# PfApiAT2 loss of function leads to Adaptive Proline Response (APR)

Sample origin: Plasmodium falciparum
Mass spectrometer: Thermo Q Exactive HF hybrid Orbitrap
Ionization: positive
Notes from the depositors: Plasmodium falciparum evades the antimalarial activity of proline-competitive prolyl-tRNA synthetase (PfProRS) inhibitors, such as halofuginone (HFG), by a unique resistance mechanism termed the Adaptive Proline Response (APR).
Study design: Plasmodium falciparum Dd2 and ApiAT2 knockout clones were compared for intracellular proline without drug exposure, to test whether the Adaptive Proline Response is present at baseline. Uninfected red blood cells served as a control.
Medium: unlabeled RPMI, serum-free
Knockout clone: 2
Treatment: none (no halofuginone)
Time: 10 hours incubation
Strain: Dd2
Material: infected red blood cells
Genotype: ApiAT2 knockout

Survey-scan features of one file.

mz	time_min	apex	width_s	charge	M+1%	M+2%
361.273	1.80	5.7e5	3	-	-	-
488.394	1.80	4.7e5	6	-	-	-
219.210	1.80	4.7e5	2	-	-	-
189.164	1.80	4.3e5	3	-	-	-
365.320	1.80	3.9e5	3	-	-	-
233.226	1.80	3.9e5	2	-	-	-
517.371	1.80	3.6e5	2	1	42	-
245.226	1.80	3.4e5	3	-	-	-
272.969	1.80	3.3e5	3	-	-	-
71.063	1.80	3.1e5	2	-	-	-
163.148	1.80	2.9e5	3	-	-	-
273.257	1.80	2.9e5	3	-	-	-
631.527	1.80	2.8e5	4	-	-	-
626.165	1.80	2.7e5	5	-	-	-
453.261	1.81	2.0e6	4	1	30	-
161.132	1.81	1.1e6	2	1	14	-
243.210	1.81	8.7e5	2	-	-	-
135.117	1.81	8.2e5	2	-	-	-
147.117	1.81	7.6e5	3	-	-	-
431.279	1.81	6.5e5	4	1	35	-
299.258	1.81	6.4e5	6	1	26	-
516.426	1.81	5.9e5	6	1	37	-
149.132	1.81	5.7e5	3	-	-	-
257.226	1.81	5.4e5	2	-	-	-
203.179	1.81	5.1e5	3	-	-	-
617.179	1.81	5.0e5	3	-	-	-
623.562	1.81	5.0e5	3	-	-	-
589.481	1.81	4.8e5	5	1	47	-
381.351	1.81	4.4e5	3	-	-	-
205.195	1.81	4.3e5	2	-	-	-
92.336	1.81	4.1e5	2	-	-	-
105.070	1.81	3.6e5	3	-	-	-
182.962	1.81	3.5e5	4	-	-	-
569.316	1.81	3.2e5	3	1	43	-
135.080	1.81	2.9e5	3	-	-	-
669.544	1.81	2.8e5	4	-	-	-
660.148	1.81	2.8e5	2	3	103	-
652.532	1.81	2.7e5	2	-	-	-
643.527	1.81	3.4e6	5	-	-	-
625.177	1.81	2.4e6	2	1	28	55
629.173	1.81	1.1e6	2	1	34	-
624.170	1.81	8.5e5	3	-	-	-
661.156	1.81	7.0e5	3	1	44	-
121.101	1.81	6.5e5	3	-	-	-
259.242	1.81	4.6e5	2	-	-	-
481.389	1.81	4.1e5	4	-	-	-
671.560	1.81	3.0e5	3	-	-	-
217.143	1.82	3.7e5	3	-	-	-
624.500	1.82	3.2e5	2	-	-	-
502.244	1.82	3.3e5	3	-	-	-
399.325	1.82	1.6e6	3	1	30	-
417.336	1.82	8.0e5	3	1	35	-
200.972	1.82	5.9e5	3	-	-	-
409.331	1.82	4.1e5	3	-	-	-
603.337	1.82	4.0e5	2	-	-	-
381.315	1.82	4.0e5	5	-	-	-
625.318	1.83	2.6e6	3	1	29	6
462.202	1.83	2.5e6	3	1	31	-
620.363	1.83	2.3e6	3	1	35	-
449.148	1.83	1.4e6	4	1	24	-
611.303	1.83	9.6e5	3	1	38	-
387.325	1.83	8.8e5	2	1	27	-
632.451	1.83	7.8e5	3	1	39	-
291.101	1.83	6.8e5	4	-	-	-
438.157	1.83	3.3e5	3	-	-	-
606.348	1.83	9.0e5	3	1	40	-
372.185	1.83	7.0e5	3	2	53	-
550.269	1.83	2.6e5	3	-	-	-
522.238	1.84	4.3e5	3	-	-	-
658.648	1.84	2.7e5	2	-	-	-
743.364	1.85	7.9e5	3	1	49	14
672.629	1.85	6.8e5	3	1	46	-
203.091	1.85	4.3e5	5	-	-	-
592.333	1.85	4.1e5	3	-	-	-
676.658	1.85	3.6e5	3	-	-	-
597.290	1.85	3.1e5	2	-	-	-
434.207	1.85	2.8e5	3	-	-	-
674.643	1.85	9.2e5	3	1	56	-
563.265	1.85	9.2e5	3	1	38	-
279.112	1.85	7.5e5	6	-	-	-
277.128	1.85	7.3e5	5	1	15	-
656.633	1.85	5.5e5	3	1	57	-
329.149	1.85	5.4e5	4	1	21	-
157.049	1.85	3.6e5	4	-	-	-
654.618	1.86	3.2e5	3	1	66	-
418.279	1.86	2.9e5	6	-	-	-
670.610	1.86	1.6e6	4	1	57	-
418.176	1.86	7.1e5	5	1	33	-
634.612	1.86	6.2e5	3	1	42	-
72.069	1.86	5.8e5	3	-	-	-
144.982	1.86	4.2e5	1	-	-	-
70.067	1.86	4.2e5	3	-	-	-
668.594	1.86	1.8e6	3	1	56	-
616.602	1.86	5.0e5	3	1	47	-
71.845	1.86	4.7e5	3	-	-	-
597.270	1.87	1.8e6	3	1	37	7
602.587	1.87	1.6e6	3	1	42	-
644.597	1.87	1.1e6	3	1	47	-
655.275	1.87	4.7e5	5	1	40	-
620.597	1.87	2.0e6	3	1	43	14
211.109	1.87	1.4e6	3	1	10	-
455.225	1.87	1.1e6	4	1	27	-
98.984	1.87	7.4e5	3	-	-	-
626.587	1.87	7.1e5	3	1	51	-
448.186	1.87	6.2e5	4	-	-	-
155.047	1.87	5.2e5	2	-	-	-
581.239	1.87	2.9e5	3	1	41	-
415.232	1.88	6.7e5	3	1	19	-
600.571	1.89	3.4e5	3	1	48	-
210.112	1.89	3.2e5	3	-	-	-
432.191	1.89	1.8e6	5	1	25	-
508.207	1.89	1.3e6	3	1	31	-
663.242	1.89	8.8e5	5	1	38	-
450.269	1.89	6.3e5	3	1	22	-
178.086	1.89	6.0e5	3	-	-	-
454.173	1.89	5.7e5	5	-	-	-
625.264	1.89	5.5e5	6	1	42	-
496.244	1.89	4.3e5	3	1	34	-
618.581	1.89	4.2e5	3	-	-	-
657.254	1.89	3.8e5	5	1	40	26
642.577	1.89	3.4e5	3	1	39	-
574.555	1.89	3.3e5	2	1	52	-
195.138	1.89	3.0e5	6	-	-	-
611.249	1.90	2.8e6	7	-	-	-
441.209	1.90	4.5e5	3	-	-	-
592.566	1.90	3.9e5	3	1	43	-
489.234	1.90	2.9e5	6	-	-	-
547.528	1.90	3.3e5	3	-	-	-
104.107	1.90	2.9e5	5	-	-	-
510.224	1.91	6.1e5	3	1	28	-
612.252	1.91	1.1e6	7	-	-	-
564.534	1.91	9.8e5	3	1	43	-
546.524	1.91	9.3e5	3	-	-	-
566.550	1.91	6.6e5	2	1	28	-
633.231	1.91	6.5e5	4	1	47	-
760.583	1.91	3.2e5	1	-	-	-
561.504	1.92	4.4e5	3	-	-	-
368.388	1.92	3.8e5	3	-	-	-
146.060	1.92	2.9e5	3	-	-	-
289.273	1.92	2.7e5	4	-	-	-
99.044	1.92	3.1e5	14	-	-	-
536.504	1.93	1.5e6	3	1	40	-
74.096	1.93	9.1e5	8	-	-	-
421.367	1.93	2.8e5	5	-	-	-
518.493	1.93	1.5e6	3	1	37	-
399.250	1.93	1.4e6	3	1	22	-
560.501	1.93	1.3e6	3	-	-	-
540.535	1.93	7.2e5	2	1	38	-
506.493	1.93	5.6e5	2	1	41	-
524.503	1.93	4.6e5	2	1	36	-
484.163	1.93	4.4e5	6	1	36	41
558.485	1.93	4.1e5	2	1	42	-
299.139	1.93	3.7e5	11	-	-	-
703.706	1.94	8.4e5	2	1	44	19
164.107	1.94	2.9e5	2	-	-	-
480.213	1.94	2.8e5	5	-	-	-
75.185	1.94	2.7e5	1	-	-	-
492.477	1.94	1.1e6	2	1	33	-
510.488	1.94	8.0e5	3	1	41	-
275.258	1.94	5.6e5	3	1	24	-
272.222	1.94	4.5e5	5	-	-	-
352.356	1.94	3.6e5	3	-	-	-
509.279	1.94	3.5e5	5	-	-	-
256.227	1.96	5.3e5	5	-	-	-
303.304	1.96	3.9e5	2	-	-	-
254.247	1.96	3.4e5	3	-	-	-
136.021	1.96	3.2e5	5	-	-	-
356.279	1.96	3.0e5	5	-	-	-
236.162	1.96	2.9e5	2	-	-	-
321.315	1.96	3.4e6	3	1	27	-
387.192	1.96	2.6e6	3	1	21	-
208.169	1.96	2.6e6	3	1	16	-
408.308	1.96	2.3e6	3	1	21	-
209.153	1.96	2.3e6	3	1	17	-
211.169	1.96	1.4e6	4	1	20	-
191.143	1.96	1.3e6	3	1	20	-
193.159	1.96	1.2e6	3	1	18	-
75.074	1.96	1.2e6	3	-	-	-
173.132	1.96	1.1e6	3	1	16	-
245.174	1.96	1.0e6	3	1	16	-
409.174	1.96	1.0e6	3	1	24	-
84.584	1.96	9.4e5	3	-	-	-
250.177	1.96	8.3e5	3	-	-	-
175.148	1.96	7.7e5	3	-	-	-
181.158	1.96	7.3e5	3	1	16	-
163.148	1.96	7.3e5	3	1	14	-
254.211	1.96	6.6e5	4	-	-	-
221.175	1.96	5.8e5	2	-	-	-
325.118	1.96	5.2e5	9	1	23	-
75.185	1.96	4.9e5	2	-	-	-
227.164	1.96	4.5e5	3	-	-	-
237.185	1.96	4.3e5	5	-	-	-
114.092	1.96	4.2e5	10	-	-	-
266.172	1.96	3.6e5	3	-	-	-
75.073	1.96	3.3e5	3	-	-	-
362.303	1.96	3.0e5	3	-	-	-
723.659	1.96	2.9e5	2	-	-	-
84.835	1.96	2.9e5	3	-	-	-
120.056	1.97	4.6e5	3	-	-	-
170.154	1.97	4.0e5	5	-	-	-
324.325	1.97	3.8e5	3	-	-	-
238.216	1.97	2.9e5	3	-	-	-
249.185	1.97	2.9e5	27	-	-	-
149.132	1.97	2.7e5	5	-	-	-
266.211	1.97	2.7e5	3	-	-	-
673.659	1.97	8.8e5	3	1	59	-
240.232	1.97	3.0e5	3	-	-	-
312.325	1.98	1.2e6	3	-	-	-
479.201	1.98	4.5e5	4	-	-	-
358.308	1.98	4.9e5	3	-	-	-
247.226	1.98	4.3e5	3	-	-	-
647.644	1.99	6.4e5	3	1	45	26
367.335	1.99	1.2e6	3	1	29	-
478.197	1.99	1.2e6	4	-	-	-
542.249	1.99	5.1e5	3	-	-	-
271.107	1.99	3.4e5	2	-	-	-
431.384	1.99	3.1e5	5	-	-	-
192.138	2.00	1.3e6	3	1	12	-
282.279	2.00	1.2e6	3	1	17	-
284.294	2.00	8.3e5	3	1	26	-
380.351	2.00	2.7e5	2	-	-	-
194.154	2.00	2.7e5	8	-	-	-
303.231	2.00	2.7e5	5	-	-	-
233.211	2.00	2.7e5	2	-	-	-
376.318	2.01	1.4e6	3	1	23	-
347.315	2.01	3.7e5	2	-	-	-
533.359	2.01	3.2e5	3	-	-	-
595.255	2.01	4.7e5	3	1	42	-
364.341	2.01	3.7e5	3	1	30	-
448.186	2.01	3.4e5	3	-	-	-
329.149	2.02	6.8e5	5	1	28	-
583.254	2.02	3.4e5	4	1	51	-
374.302	2.02	1.7e6	3	1	22	-
212.201	2.02	1.0e6	3	1	15	-
256.117	2.02	9.5e5	3	-	-	-
224.091	2.02	8.4e5	2	1	10	-
532.355	2.02	8.4e5	3	-	-	-
287.139	2.02	5.0e5	4	-	-	-
333.299	2.02	4.5e5	3	-	-	-
399.394	2.02	4.0e5	3	1	29	-
335.294	2.02	3.8e5	3	-	-	-
395.363	2.02	3.8e5	3	-	-	-
496.244	2.02	3.8e5	2	-	-	-
350.326	2.02	3.6e5	3	-	-	-
359.159	2.02	3.3e5	3	-	-	-
113.060	2.02	3.3e5	6	-	-	-
397.378	2.02	5.9e5	2	1	27	-
152.070	2.02	3.5e5	5	-	-	-
345.144	2.03	8.1e5	4	1	23	-
228.232	2.03	5.4e5	3	1	16	-
361.175	2.03	4.8e5	5	-	-	-
225.196	2.03	3.4e5	2	-	-	-
343.164	2.03	3.3e5	4	-	-	-
173.153	2.03	2.7e5	2	-	-	-
319.284	2.03	1.8e6	2	1	19	-
249.206	2.03	1.1e6	2	1	18	-
368.315	2.03	9.8e5	5	-	-	-
256.263	2.03	6.9e5	2	1	18	-
627.244	2.03	6.7e5	5	-	-	-
599.249	2.03	6.3e5	5	1	32	-
537.535	2.03	3.4e5	2	-	-	-
127.112	2.03	2.8e5	5	-	-	-
307.247	2.04	9.9e5	2	1	17	-
169.086	2.04	7.4e5	3	-	-	-
414.320	2.04	4.5e5	2	1	35	-
371.123	2.04	4.3e5	2	-	-	-
285.123	2.04	3.6e5	4	-	-	-
600.353	2.04	3.5e5	3	1	48	-
283.153	2.04	3.3e5	6	-	-	-
403.150	2.04	2.7e5	2	-	-	-
151.096	2.04	2.7e5	4	-	-	-
464.430	2.04	2.7e5	2	-	-	-
255.112	2.04	3.1e6	2	-	-	-
366.299	2.04	1.1e6	3	1	25	-
197.117	2.04	3.1e5	6	-	-	-
324.274	2.04	2.8e5	2	-	-	-
166.086	2.05	1.1e6	2	1	13	-
400.305	2.05	9.8e5	2	1	23	-
291.252	2.05	5.0e5	2	-	-	-
217.158	2.05	3.4e5	4	-	-	-
382.315	2.05	2.9e5	3	-	-	-
123.081	2.05	1.6e6	6	-	-	-
319.298	2.05	6.6e5	3	-	-	-
97.065	2.05	5.3e5	6	-	-	-
233.174	2.05	4.8e5	2	-	-	-
253.179	2.05	4.6e5	4	-	-	-
139.075	2.05	4.2e5	7	-	-	-
225.148	2.05	3.9e5	5	-	-	-
408.368	2.05	3.3e5	2	-	-	-
179.106	2.05	3.2e5	8	-	-	-
181.122	2.05	3.1e5	8	-	-	-
308.243	2.05	3.1e5	2	-	-	-
631.275	2.06	2.1e6	3	1	40	10
251.164	2.06	1.5e6	4	1	19	-
183.101	2.06	1.2e6	6	-	-	-
95.086	2.06	1.1e6	3	-	-	-
250.177	2.06	1.0e6	2	-	-	-
291.216	2.06	1.0e6	2	1	17	-
267.159	2.06	9.6e5	4	1	17	-
200.201	2.06	7.1e5	2	-	-	-
380.336	2.06	7.0e5	2	-	-	-
101.060	2.06	6.1e5	3	-	-	-
141.091	2.06	6.1e5	6	-	-	-
293.195	2.06	5.2e5	2	-	-	-
394.352	2.06	5.0e5	2	-	-	-
308.294	2.06	4.4e5	4	-	-	-
233.153	2.06	4.4e5	4	-	-	-
494.192	2.06	4.0e5	7	-	-	-
273.253	2.06	4.0e5	2	-	-	-
149.132	2.06	3.8e5	2	-	-	-
235.169	2.06	3.5e5	6	-	-	-
253.143	2.06	3.2e5	5	-	-	-
452.394	2.06	3.0e5	2	-	-	-
235.154	2.06	3.0e5	2	-	-	-
165.127	2.06	2.9e5	3	-	-	-
458.347	2.06	2.8e5	3	-	-	-
333.205	2.06	2.7e5	3	-	-	-
348.289	2.06	1.7e6	2	1	27	-
109.101	2.06	1.6e6	2	-	-	-
268.227	2.06	1.2e6	2	1	20	-
183.078	2.06	1.0e6	2	-	-	-
528.234	2.06	9.6e5	2	1	24	-
482.228	2.06	8.0e5	2	1	28	-
496.207	2.06	8.0e5	2	1	28	-
347.159	2.06	6.7e5	3	1	22	-
438.378	2.06	6.5e5	2	1	31	-
645.291	2.06	5.8e5	2	1	32	-
129.091	2.06	5.7e5	2	-	-	-
137.096	2.06	5.5e5	4	-	-	-
147.117	2.06	5.1e5	2	-	-	-
450.202	2.06	5.0e5	2	1	31	-
331.128	2.06	4.8e5	2	-	-	-
85.065	2.06	4.6e5	3	-	-	-
165.091	2.06	4.6e5	7	-	-	-
149.096	2.06	4.5e5	5	-	-	-
125.096	2.06	4.4e5	5	-	-	-
123.117	2.06	4.4e5	3	-	-	-
464.181	2.06	4.2e5	2	-	-	-
283.117	2.06	4.1e5	3	-	-	-
154.086	2.06	3.8e5	3	-	-	-
673.285	2.06	3.8e5	2	-	-	-
109.065	2.06	3.7e5	7	-	-	-
384.310	2.06	3.6e5	2	-	-	-
437.373	2.06	3.4e5	2	-	-	-
391.149	2.06	3.4e5	2	-	-	-
97.101	2.06	3.3e5	3	-	-	-
83.086	2.06	3.2e5	2	-	-	-
155.047	2.06	2.9e5	2	-	-	-
310.237	2.06	2.9e5	2	-	-	-
282.205	2.06	2.8e5	2	-	-	-
279.093	2.06	2.7e5	2	-	-	-
266.211	2.06	2.7e5	2	-	-	-
239.211	2.06	2.6e5	1	-	-	-
197.153	2.07	2.3e6	2	1	15	-
179.143	2.07	1.9e6	2	1	12	-
370.331	2.07	1.9e6	2	1	25	-
200.164	2.07	1.8e6	2	1	10	-
350.305	2.07	1.7e6	4	1	31	-
181.026	2.07	1.7e6	2	-	-	-
163.133	2.07	1.6e6	81	-	-	-
353.047	2.07	1.4e6	2	1	19	-
377.045	2.07	1.3e6	1	1	16	-
149.931	2.07	1.3e6	2	-	-	-
488.358	2.07	1.1e6	2	1	28	-
155.106	2.07	1.1e6	3	-	-	-
324.289	2.07	1.0e6	3	1	27	-
444.331	2.07	9.0e5	2	1	35	-
361.138	2.07	9.0e5	3	1	18	-
613.264	2.07	8.8e5	2	1	36	-
372.346	2.07	7.8e5	2	1	29	-
133.101	2.07	7.4e5	3	-	-	-
198.076	2.07	7.0e5	2	-	-	-
532.384	2.07	6.9e5	2	1	39	-
190.957	2.07	6.7e5	2	-	-	-
198.052	2.07	6.4e5	2	-	-	-
115.076	2.07	6.2e5	5	-	-	-
186.149	2.07	5.8e5	2	-	-	-
172.169	2.07	5.7e5	2	-	-	-
153.091	2.07	5.6e5	8	-	-	-
375.154	2.07	5.6e5	2	-	-	-
229.193	2.07	5.3e5	2	-	-	-
111.081	2.07	5.2e5	6	-	-	-
151.111	2.07	4.8e5	4	-	-	-
363.310	2.07	4.7e5	2	-	-	-
172.133	2.07	4.4e5	3	-	-	-
139.111	2.07	4.3e5	6	-	-	-
298.273	2.07	4.2e5	2	-	-	-
351.216	2.07	4.2e5	2	-	-	-
107.086	2.07	4.2e5	4	-	-	-
482.405	2.07	4.1e5	2	-	-	-
232.190	2.07	4.1e5	2	-	-	-
183.138	2.07	4.1e5	2	-	-	-
386.326	2.07	3.7e5	2	-	-	-
280.263	2.07	3.7e5	5	-	-	-
135.117	2.07	3.7e5	3	-	-	-
127.075	2.07	3.6e5	5	-	-	-
581.238	2.07	3.5e5	2	-	-	-
296.258	2.07	3.4e5	2	-	-	-
496.420	2.07	3.2e5	2	-	-	-
418.175	2.07	3.1e5	2	-	-	-
